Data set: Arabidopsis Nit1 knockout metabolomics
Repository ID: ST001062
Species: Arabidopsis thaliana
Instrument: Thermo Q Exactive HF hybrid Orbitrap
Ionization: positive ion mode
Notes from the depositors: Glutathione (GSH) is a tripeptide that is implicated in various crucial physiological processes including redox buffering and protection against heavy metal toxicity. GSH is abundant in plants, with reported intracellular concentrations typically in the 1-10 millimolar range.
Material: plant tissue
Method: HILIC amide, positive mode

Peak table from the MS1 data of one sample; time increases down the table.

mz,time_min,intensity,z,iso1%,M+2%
366.213,2.22,5.5e6,1,16,-
88.076,2.22,3.9e6,1,5,-
188.128,2.22,3.5e6,-,-,-
187.133,2.22,2.0e6,1,10,-
533.242,2.22,2.0e6,1,29,-
350.218,2.22,2.0e6,1,17,-
157.097,2.22,1.8e6,-,-,-
169.123,2.22,1.4e6,-,-,-
373.080,2.22,1.1e6,-,-,-
338.181,2.22,1.0e6,1,21,-
385.186,2.22,1.0e6,1,23,-
147.077,2.22,1.0e6,-,-,-
224.077,2.23,6.1e6,1,6,-
175.148,2.23,2.6e6,1,12,-
288.145,2.26,8.6e6,1,15,-
431.393,2.26,5.3e6,1,27,3
418.208,2.26,5.2e6,1,22,-
173.071,2.26,4.6e6,-,-,-
239.128,2.26,2.7e6,1,14,-
282.155,2.26,2.7e6,1,13,-
345.145,2.26,2.0e6,1,19,-
91.054,2.26,1.9e6,1,10,-
309.074,2.26,1.3e6,-,-,-
371.127,2.26,1.0e6,1,16,-
147.095,2.27,1.7e6,-,-,-
206.066,2.28,1.6e6,-,-,-
100.076,2.30,7.8e6,-,-,-
103.058,2.30,4.8e6,-,-,-
243.098,2.30,1.0e6,-,-,-
130.159,2.31,7.0e6,1,9,-
127.050,2.31,6.9e6,1,6,-
146.981,2.31,4.8e6,-,-,-
223.133,2.31,4.3e6,1,12,-
184.061,2.31,2.4e6,-,-,-
535.182,2.31,1.7e6,1,27,-
528.281,2.31,1.3e6,1,33,-
247.133,2.31,1.0e6,1,16,-
103.058,2.32,8.7e6,1,6,4
129.102,2.32,3.2e6,-,-,-
186.076,2.32,2.6e6,1,10,-
242.087,2.32,2.5e6,-,-,-
118.065,2.32,2.2e6,-,-,-
283.121,2.32,2.1e6,1,12,11
116.144,2.32,1.8e6,-,-,-
121.068,2.32,1.6e6,-,-,-
362.145,2.32,1.6e6,-,-,-
183.065,2.32,1.5e6,-,-,-
189.040,2.32,1.1e6,-,-,-
321.077,2.32,1.1e6,-,-,-
403.362,2.34,6.9e6,1,27,3
290.070,2.34,4.8e6,-,-,-
170.081,2.34,1.3e6,-,-,-
207.179,2.34,1.3e6,-,-,-
310.165,2.35,1.6e6,1,18,-
316.212,2.37,1.8e6,1,16,-
266.160,2.38,2.9e6,1,12,-
368.084,2.38,1.6e6,-,-,-
145.050,2.38,1.5e6,-,-,-
146.060,2.38,1.4e6,-,-,-
207.077,2.38,1.1e6,-,-,-
85.029,2.38,1.1e6,-,-,-
170.118,2.39,6.4e6,-,-,-
328.067,2.39,2.5e6,-,-,-
388.201,2.39,1.9e6,1,22,-
92.037,2.39,1.3e6,-,-,-
218.129,2.39,1.3e6,-,-,-
284.150,2.42,1.3e6,-,-,-
281.160,2.43,8.3e6,1,12,-
375.330,2.43,8.1e6,1,23,3
381.115,2.43,5.2e6,1,15,-
130.050,2.43,4.4e6,-,-,-
346.077,2.43,4.1e6,1,16,-
316.140,2.43,2.5e6,1,14,-
120.045,2.43,2.1e6,-,-,-
149.137,2.43,1.8e6,-,-,-
322.186,2.43,1.6e6,1,16,-
188.092,2.43,1.4e6,-,-,-
310.024,2.43,1.3e6,-,-,-
464.213,2.43,1.0e6,-,-,-
138.055,2.43,1.0e6,-,-,-
239.092,2.44,5.7e6,1,13,-
118.065,2.44,2.7e6,-,-,-
133.101,2.44,2.6e6,-,-,-
257.102,2.44,2.2e6,1,13,-
221.118,2.44,2.0e6,1,18,-
185.092,2.44,1.2e6,-,-,-
209.081,2.44,1.1e6,-,-,-
119.107,2.45,5.5e6,1,7,-
254.139,2.45,2.3e6,-,-,-
164.074,2.46,2.9e6,1,7,-
101.060,2.46,1.4e6,-,-,-
155.070,2.46,1.4e6,-,-,-
144.139,2.46,1.2e6,-,-,-
122.097,2.46,1.0e6,-,-,-
100.076,2.48,7.7e6,-,-,-
158.027,2.48,4.9e6,1,6,5
141.001,2.48,1.9e6,-,-,-
342.213,2.51,3.0e6,1,11,-
101.060,2.51,2.7e6,-,-,-
292.103,2.51,2.1e6,1,18,-
